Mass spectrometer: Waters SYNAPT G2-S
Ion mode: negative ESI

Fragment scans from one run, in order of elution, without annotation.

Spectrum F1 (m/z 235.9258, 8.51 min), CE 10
m/z | 相対強度 (%)
102.9482 | 57
131.8969 | 93
149.9079 | 100

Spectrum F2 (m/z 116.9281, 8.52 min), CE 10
m/z | 相対強度 (%)
99.9269 | 100
116.9270 | 77

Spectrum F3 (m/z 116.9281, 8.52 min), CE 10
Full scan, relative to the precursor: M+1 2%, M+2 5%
m/z | 相対強度 (%)
55.0666 | 59
67.9662 | 26
68.8851 | 17
87.0033 | 47
90.0037 | 33
95.0254 | 61
99.9237 | 46
99.9269 | 94
105.1043 | 33
112.0751 | 28
115.0347 | 100
116.9255 | 17

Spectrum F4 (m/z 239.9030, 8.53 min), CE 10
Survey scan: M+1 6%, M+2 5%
m/z | 相対強度 (%)
52.4006 | 32
131.8969 | 28
174.9523 | 100

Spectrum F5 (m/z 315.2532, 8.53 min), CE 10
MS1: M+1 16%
m/z | 相対強度 (%)
101.0224 | 25
200.8802 | 22
270.9055 | 100
285.0528 | 18
315.2512 | 82
315.2569 | 94

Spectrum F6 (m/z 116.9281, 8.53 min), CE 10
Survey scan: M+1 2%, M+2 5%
m/z | 相対強度 (%)
59.4747 | 7
99.9240 | 17
100.4738 | 7
101.9240 | 43
116.9283 | 100

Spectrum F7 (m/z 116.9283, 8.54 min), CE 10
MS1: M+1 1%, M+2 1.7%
m/z | 相対強度 (%)
51.8816 | 17
52.2769 | 36
56.5641 | 22
66.5264 | 100
73.4859 | 29
76.4601 | 32
78.6758 | 46
80.1519 | 40
95.4382 | 50
96.7058 | 31
99.9231 | 21
113.5483 | 23
116.9283 | 56

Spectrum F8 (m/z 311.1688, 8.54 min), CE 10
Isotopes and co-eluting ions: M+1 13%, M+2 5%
m/z | 相対強度 (%)
116.9269 | 32
174.9600 | 9
174.9658 | 30
175.9574 | 8
183.0082 | 71
192.8520 | 28
219.9425 | 10
242.9521 | 10
265.8269 | 24
311.1660 | 100

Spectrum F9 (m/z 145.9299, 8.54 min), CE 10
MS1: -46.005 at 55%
m/z | 相対強度 (%)
76.2173 | 100

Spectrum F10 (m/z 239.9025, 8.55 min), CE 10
m/z | 相対強度 (%)
86.9748 | 55
132.9019 | 30
150.9120 | 36
150.9190 | 100
174.9541 | 52
174.9617 | 15
195.9165 | 36

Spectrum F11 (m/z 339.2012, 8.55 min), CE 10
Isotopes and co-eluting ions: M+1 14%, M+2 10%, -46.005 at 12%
m/z | 相対強度 (%)
79.9559 | 100
184.0121 | 38
215.8252 | 62
267.0121 | 38
323.7914 | 30
339.2058 | 47

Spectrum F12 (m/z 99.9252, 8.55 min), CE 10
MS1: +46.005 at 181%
m/z | 相対強度 (%)
99.9275 | 100

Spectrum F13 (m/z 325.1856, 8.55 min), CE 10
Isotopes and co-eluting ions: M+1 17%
m/z | 相対強度 (%)
129.9360 | 13
146.9441 | 18
183.0137 | 19
183.0197 | 18
184.2292 | 62
193.0411 | 58
213.8721 | 23
307.7792 | 21
325.1827 | 100

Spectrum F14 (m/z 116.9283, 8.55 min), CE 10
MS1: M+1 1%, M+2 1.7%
m/z | 相対強度 (%)
99.0075 | 17
99.9254 | 69
116.9251 | 100
116.9315 | 25

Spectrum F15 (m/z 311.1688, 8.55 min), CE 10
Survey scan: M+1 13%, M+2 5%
m/z | 相対強度 (%)
59.0546 | 19
130.9670 | 18
156.9462 | 18
183.0099 | 29
247.8176 | 11
297.2415 | 19
311.1690 | 100

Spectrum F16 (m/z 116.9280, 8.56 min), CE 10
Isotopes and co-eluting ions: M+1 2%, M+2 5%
m/z | 相対強度 (%)
94.0026 | 46
95.9097 | 20
99.9269 | 23
99.9318 | 19
116.9254 | 30
116.9296 | 100

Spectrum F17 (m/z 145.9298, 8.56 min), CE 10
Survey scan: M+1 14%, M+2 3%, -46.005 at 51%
m/z | 相対強度 (%)
145.8988 | 100

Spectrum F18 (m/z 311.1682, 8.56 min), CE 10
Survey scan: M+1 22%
m/z | 相対強度 (%)
130.9659 | 11
155.9891 | 19
183.0124 | 39
247.8194 | 31
249.8166 | 24
252.3098 | 12
268.0306 | 32
292.2888 | 18
311.1676 | 100

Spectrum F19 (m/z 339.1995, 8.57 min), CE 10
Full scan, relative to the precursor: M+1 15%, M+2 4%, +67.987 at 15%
m/z | 相対強度 (%)
183.0148 | 100
208.8595 | 22
233.8340 | 18
253.0269 | 17
262.0093 | 52
270.0695 | 46
295.1346 | 31

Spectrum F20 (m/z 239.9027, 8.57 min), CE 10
m/z | 相対強度 (%)
63.9673 | 42
149.9041 | 100
174.9534 | 79

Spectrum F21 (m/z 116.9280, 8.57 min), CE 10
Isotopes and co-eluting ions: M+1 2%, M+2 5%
m/z | 相対強度 (%)
99.9277 | 93
116.9281 | 100

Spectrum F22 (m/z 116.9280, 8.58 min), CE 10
m/z | 相対強度 (%)
99.9189 | 21
99.9239 | 61
110.9751 | 56
116.9285 | 100

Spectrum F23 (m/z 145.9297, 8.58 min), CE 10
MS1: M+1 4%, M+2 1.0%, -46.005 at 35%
m/z | 相対強度 (%)
74.5560 | 74
99.9779 | 100
115.4107 | 89

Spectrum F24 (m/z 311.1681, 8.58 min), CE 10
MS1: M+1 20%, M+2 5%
m/z | 相対強度 (%)
152.0338 | 11
160.9936 | 6
161.8887 | 7
183.0138 | 31
239.0727 | 7
249.8367 | 12
266.8294 | 13
311.1668 | 100

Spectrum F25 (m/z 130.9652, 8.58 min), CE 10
m/z | 相対強度 (%)
77.3931 | 100
97.1525 | 65

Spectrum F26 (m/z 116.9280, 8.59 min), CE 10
m/z | 相対強度 (%)
99.9248 | 34
116.9316 | 100

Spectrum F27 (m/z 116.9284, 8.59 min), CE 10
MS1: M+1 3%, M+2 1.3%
m/z | 相対強度 (%)
58.0403 | 16
77.9321 | 12
85.1097 | 29
86.0549 | 26
99.9253 | 15
100.9231 | 24
110.0168 | 14
111.0989 | 27
116.9278 | 100

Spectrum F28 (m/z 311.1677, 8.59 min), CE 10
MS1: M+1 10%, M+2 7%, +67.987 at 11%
m/z | 相対強度 (%)
106.9605 | 43
118.9231 | 32
119.0503 | 30
130.9637 | 21
131.9671 | 32
174.9573 | 23
183.0138 | 49
247.8192 | 32
311.1681 | 100

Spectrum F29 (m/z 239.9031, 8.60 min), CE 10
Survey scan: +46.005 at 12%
m/z | 相対強度 (%)
107.5886 | 28
151.9188 | 100
174.9538 | 48

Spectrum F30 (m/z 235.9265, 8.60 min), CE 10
m/z | 相対強度 (%)
102.9482 | 100
130.9661 | 94
147.8865 | 100
147.9245 | 30

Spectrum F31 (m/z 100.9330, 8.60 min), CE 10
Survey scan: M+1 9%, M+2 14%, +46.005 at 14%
m/z | 相対強度 (%)
100.9243 | 100

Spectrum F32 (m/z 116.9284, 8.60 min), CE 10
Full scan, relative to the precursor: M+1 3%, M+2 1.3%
m/z | 相対強度 (%)
99.9232 | 58
116.9284 | 100

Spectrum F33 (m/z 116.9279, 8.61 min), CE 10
m/z | 相対強度 (%)
55.9738 | 59
73.0210 | 19
96.8970 | 24
110.8853 | 33
116.9274 | 100

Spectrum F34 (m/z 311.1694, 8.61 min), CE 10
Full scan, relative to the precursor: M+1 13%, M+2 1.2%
m/z | 相対強度 (%)
94.9773 | 11
114.9874 | 13
157.9941 | 14
183.0097 | 33
183.0166 | 10
185.9950 | 12
200.8817 | 10
243.9101 | 7
293.2086 | 21
311.1699 | 100

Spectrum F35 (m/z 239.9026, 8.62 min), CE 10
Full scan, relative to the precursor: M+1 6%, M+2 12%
m/z | 相対強度 (%)
133.9433 | 41
146.9635 | 31
149.9156 | 100

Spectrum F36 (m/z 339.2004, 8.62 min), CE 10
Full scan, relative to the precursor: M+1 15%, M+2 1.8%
m/z | 相対強度 (%)
339.1609 | 40
339.1958 | 100
339.2086 | 56

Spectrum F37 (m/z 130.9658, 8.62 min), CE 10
m/z | 相対強度 (%)
81.5633 | 100

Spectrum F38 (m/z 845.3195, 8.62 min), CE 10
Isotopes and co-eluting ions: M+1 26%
m/z | 相対強度 (%)
424.4122 | 93
762.7208 | 93
826.5564 | 68
845.3231 | 100

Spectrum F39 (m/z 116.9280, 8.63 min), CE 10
m/z | 相対強度 (%)
54.9672 | 15
64.0640 | 22
67.9169 | 13
74.9644 | 10
77.9175 | 9
83.0119 | 14
92.0023 | 8
99.9253 | 29
116.9255 | 29
116.9294 | 100

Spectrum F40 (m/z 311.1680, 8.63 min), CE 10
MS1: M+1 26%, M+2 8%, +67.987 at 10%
m/z | 相対強度 (%)
130.9646 | 14
134.9641 | 12
174.9513 | 18
177.9071 | 33
183.0127 | 100
183.2120 | 27
225.9167 | 12
233.2543 | 8
239.0710 | 11
245.8720 | 14
247.8158 | 19
250.7941 | 11
311.1682 | 99

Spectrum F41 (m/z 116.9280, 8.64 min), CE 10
m/z | 相対強度 (%)
81.5431 | 21
99.9253 | 100
116.9251 | 41

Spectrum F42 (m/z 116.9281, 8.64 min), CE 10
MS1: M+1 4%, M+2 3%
m/z | 相対強度 (%)
70.9512 | 18
71.9720 | 15
73.0107 | 23
73.9727 | 10
85.8874 | 10
93.8958 | 10
100.9283 | 30
101.9040 | 17
109.9303 | 39
116.9269 | 100

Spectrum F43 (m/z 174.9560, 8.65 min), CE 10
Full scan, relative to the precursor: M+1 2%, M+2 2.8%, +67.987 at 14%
m/z | 相対強度 (%)
53.9738 | 48
86.9757 | 100
88.9820 | 79
90.9686 | 45
111.0246 | 28
146.9609 | 58

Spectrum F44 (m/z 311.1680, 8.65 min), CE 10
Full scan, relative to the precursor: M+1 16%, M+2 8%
m/z | 相対強度 (%)
59.0143 | 9
100.9333 | 12
174.8848 | 16
183.0103 | 31
311.1669 | 100

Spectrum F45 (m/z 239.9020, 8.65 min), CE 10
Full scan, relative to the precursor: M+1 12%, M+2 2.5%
m/z | 相対強度 (%)
102.9682 | 69
131.8969 | 55
149.9045 | 69
183.9696 | 100
225.1510 | 90

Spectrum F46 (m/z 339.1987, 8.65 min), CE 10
m/z | 相対強度 (%)
183.0067 | 31
198.0317 | 11
306.7910 | 36
339.1973 | 100

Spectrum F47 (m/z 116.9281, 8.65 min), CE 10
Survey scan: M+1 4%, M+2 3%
m/z | 相対強度 (%)
99.9212 | 13
99.9273 | 100

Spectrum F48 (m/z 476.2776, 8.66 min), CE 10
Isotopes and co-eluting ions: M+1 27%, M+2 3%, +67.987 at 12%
m/z | 相対強度 (%)
96.9743 | 8
98.0960 | 13
113.9878 | 16
123.8405 | 8
123.9362 | 10
163.1559 | 10
200.9834 | 8
202.1534 | 8
241.0378 | 17
255.2302 | 8
255.9703 | 12
262.8043 | 8
276.8437 | 8
279.2339 | 100
280.2336 | 25
289.2364 | 19
305.9930 | 11
363.7593 | 10
376.0041 | 7
385.3094 | 8
430.7045 | 8
476.2765 | 78

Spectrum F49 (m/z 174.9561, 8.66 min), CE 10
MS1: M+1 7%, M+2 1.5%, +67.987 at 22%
m/z | 相対強度 (%)
130.9621 | 96
174.9570 | 100

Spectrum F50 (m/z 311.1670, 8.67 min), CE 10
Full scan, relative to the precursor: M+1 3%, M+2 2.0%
m/z | 相対強度 (%)
133.8746 | 45
148.8741 | 46
183.0090 | 30
219.8590 | 41
239.0795 | 77
311.1641 | 100

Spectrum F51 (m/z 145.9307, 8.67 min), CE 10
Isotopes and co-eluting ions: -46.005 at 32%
m/z | 相対強度 (%)
118.9760 | 100

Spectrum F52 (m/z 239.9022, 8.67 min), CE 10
m/z | 相対強度 (%)
86.9749 | 53
130.9646 | 42
131.8960 | 38
148.9071 | 96
149.9055 | 60
150.9156 | 71
225.1912 | 60
226.1495 | 100

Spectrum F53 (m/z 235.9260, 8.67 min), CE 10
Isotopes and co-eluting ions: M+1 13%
m/z | 相対強度 (%)
101.9393 | 67
106.0409 | 48
149.9079 | 25
151.9233 | 50
221.8377 | 100

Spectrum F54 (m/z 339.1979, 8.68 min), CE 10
m/z | 相対強度 (%)
220.8883 | 95
293.8183 | 100
320.1362 | 47

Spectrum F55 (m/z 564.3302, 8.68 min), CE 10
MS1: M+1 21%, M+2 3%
m/z | 相対強度 (%)
85.1097 | 10
140.8225 | 11
166.8253 | 11
237.8613 | 9
263.8915 | 12
269.7883 | 10
279.2349 | 80
280.2340 | 18
357.7422 | 11
441.7368 | 8
468.1210 | 13
495.2582 | 9
504.2872 | 8
504.3094 | 100
504.3259 | 30
505.3195 | 58
506.4176 | 8
507.3248 | 8
508.0988 | 8
510.0174 | 8
517.9161 | 9
564.3334 | 65

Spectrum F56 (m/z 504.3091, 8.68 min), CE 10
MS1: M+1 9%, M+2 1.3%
m/z | 相対強度 (%)
251.8690 | 5
262.8898 | 12
279.2225 | 11
279.2337 | 61
279.2500 | 14
280.2380 | 8
280.2567 | 5
331.7069 | 6
364.7816 | 7
418.8026 | 8
453.5052 | 5
459.8262 | 5
504.3079 | 100

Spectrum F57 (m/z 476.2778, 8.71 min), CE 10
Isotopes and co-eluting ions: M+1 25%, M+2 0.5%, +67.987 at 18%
m/z | 相対強度 (%)
164.8486 | 33
176.9457 | 27
207.8592 | 41
279.2304 | 100
313.9456 | 97
319.0401 | 43
339.1964 | 46
340.8707 | 43
476.2835 | 44

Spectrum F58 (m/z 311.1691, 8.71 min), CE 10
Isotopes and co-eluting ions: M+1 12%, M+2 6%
m/z | 相対強度 (%)
170.0006 | 12
183.0114 | 34
247.8195 | 14
311.1681 | 100

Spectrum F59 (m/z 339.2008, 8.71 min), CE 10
m/z | 相対強度 (%)
134.9801 | 37
140.1550 | 17
183.0099 | 67
184.0112 | 23
233.8624 | 40
235.8365 | 17
253.1033 | 37
277.2161 | 17
297.1138 | 40
339.1974 | 100

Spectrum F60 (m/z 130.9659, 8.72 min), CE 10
m/z | 相対強度 (%)
89.0151 | 100
